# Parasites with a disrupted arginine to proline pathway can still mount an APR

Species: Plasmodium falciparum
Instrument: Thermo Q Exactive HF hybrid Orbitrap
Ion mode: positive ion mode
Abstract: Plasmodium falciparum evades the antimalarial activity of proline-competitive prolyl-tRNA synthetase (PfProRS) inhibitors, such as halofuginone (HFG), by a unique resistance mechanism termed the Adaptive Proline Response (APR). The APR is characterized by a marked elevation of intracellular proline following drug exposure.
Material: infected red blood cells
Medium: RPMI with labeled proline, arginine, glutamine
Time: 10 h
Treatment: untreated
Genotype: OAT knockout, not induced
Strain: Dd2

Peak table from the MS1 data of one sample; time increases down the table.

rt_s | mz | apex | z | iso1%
485 | 367.030 | 7.2e5 | - | -
485 | 134.045 | 6.3e5 | - | -
485 | 74.096 | 1.9e6 | - | -
485 | 575.097 | 1.0e6 | 1 | 20
485 | 403.028 | 3.9e5 | - | -
485 | 262.084 | 8.3e5 | - | -
485 | 560.127 | 4.7e5 | - | -
486 | 131.118 | 1.0e6 | - | -
486 | 132.065 | 1.0e6 | - | -
486 | 302.114 | 8.5e5 | - | -
486 | 537.142 | 3.2e6 | 1 | 17
486 | 240.103 | 3.0e6 | - | -
486 | 543.150 | 2.2e6 | 1 | 18
486 | 759.265 | 2.0e6 | 1 | 41
486 | 775.239 | 6.3e5 | 1 | 26
486 | 278.061 | 4.4e5 | - | -
486 | 753.257 | 4.1e5 | - | -
486 | 237.090 | 3.9e5 | - | -
486 | 240.105 | 3.2e6 | - | -
486 | 216.085 | 1.3e6 | 1 | 22
486 | 781.247 | 1.1e6 | 1 | 30
486 | 262.087 | 8.9e5 | - | -
486 | 715.301 | 5.2e5 | 1 | 27
486 | 797.221 | 4.2e5 | 1 | 28
486 | 158.027 | 2.1e6 | - | -
486 | 278.058 | 4.3e5 | - | -
487 | 133.061 | 1.6e6 | - | -
487 | 523.163 | 6.0e5 | - | -
487 | 242.113 | 4.9e5 | - | -
487 | 99.091 | 4.6e5 | - | -
487 | 155.042 | 4.2e5 | - | -
488 | 196.169 | 3.6e6 | - | -
488 | 559.123 | 2.5e6 | - | -
488 | 284.163 | 1.1e6 | - | -
488 | 301.041 | 7.6e5 | - | -
488 | 239.118 | 7.4e5 | - | -
488 | 74.096 | 1.7e6 | - | -
488 | 561.120 | 4.3e5 | - | -
489 | 192.123 | 4.5e5 | - | -
490 | 74.096 | 2.2e6 | - | -
490 | 100.075 | 3.4e6 | - | -
490 | 197.173 | 5.7e5 | - | -
490 | 118.086 | 4.7e5 | - | -
490 | 194.154 | 4.3e5 | - | -
491 | 130.159 | 6.3e5 | - | -
491 | 124.087 | 2.5e6 | - | -
491 | 142.948 | 1.4e6 | - | -
491 | 171.149 | 4.6e5 | - | -
491 | 100.075 | 3.5e6 | - | -
491 | 141.000 | 8.3e5 | - | -
492 | 158.027 | 1.8e6 | - | -
492 | 164.930 | 7.6e5 | - | -
492 | 152.093 | 5.3e5 | - | -
492 | 118.086 | 4.8e5 | - | -
492 | 147.076 | 3.9e5 | - | -
493 | 182.985 | 6.6e5 | - | -
493 | 141.958 | 6.0e5 | - | -
493 | 74.096 | 2.1e6 | - | -
493 | 158.027 | 2.0e6 | - | -
493 | 142.948 | 1.3e6 | - | -
493 | 141.000 | 7.6e5 | - | -
493 | 118.065 | 6.9e5 | - | -
494 | 152.093 | 1.6e6 | - | -
494 | 147.076 | 7.8e5 | 1 | 7
494 | 130.050 | 4.6e5 | 1 | 6
494 | 135.067 | 6.9e5 | - | -
495 | 174.075 | 4.0e5 | - | -
495 | 118.065 | 6.7e5 | - | -
495 | 74.096 | 2.2e6 | - | -
495 | 142.948 | 1.2e6 | - | -
495 | 90.977 | 9.0e5 | - | -
495 | 130.159 | 6.2e5 | - | -
495 | 163.133 | 6.1e5 | - | -
495 | 288.289 | 4.7e5 | - | -
496 | 116.071 | 8.8e5 | - | -
496 | 117.068 | 1.7e6 | - | -
497 | 247.158 | 5.8e5 | - | -
497 | 116.071 | 1.4e6 | 1 | 5
497 | 118.086 | 5.8e5 | - | -
497 | 117.068 | 2.6e6 | - | -
497 | 158.027 | 1.8e6 | - | -
497 | 141.958 | 1.0e6 | - | -
497 | 182.985 | 9.6e5 | - | -
497 | 219.134 | 5.3e5 | - | -
497 | 247.172 | 4.6e5 | - | -
497 | 216.085 | 1.4e6 | - | -
498 | 158.027 | 2.3e6 | - | -
498 | 118.065 | 7.4e5 | - | -
498 | 142.948 | 9.3e5 | - | -
499 | 248.164 | 1.6e6 | 1 | 14
499 | 203.139 | 1.1e6 | 1 | 11
499 | 206.140 | 4.2e5 | 1 | 13
499 | 146.980 | 4.1e5 | - | -
499 | 74.096 | 2.2e6 | - | -
499 | 142.948 | 9.7e5 | - | -
499 | 385.128 | 4.0e5 | 1 | 15
499 | 130.159 | 6.6e5 | - | -
499 | 100.075 | 3.3e6 | - | -
499 | 118.065 | 7.4e5 | - | -
500 | 194.115 | 5.2e5 | - | -
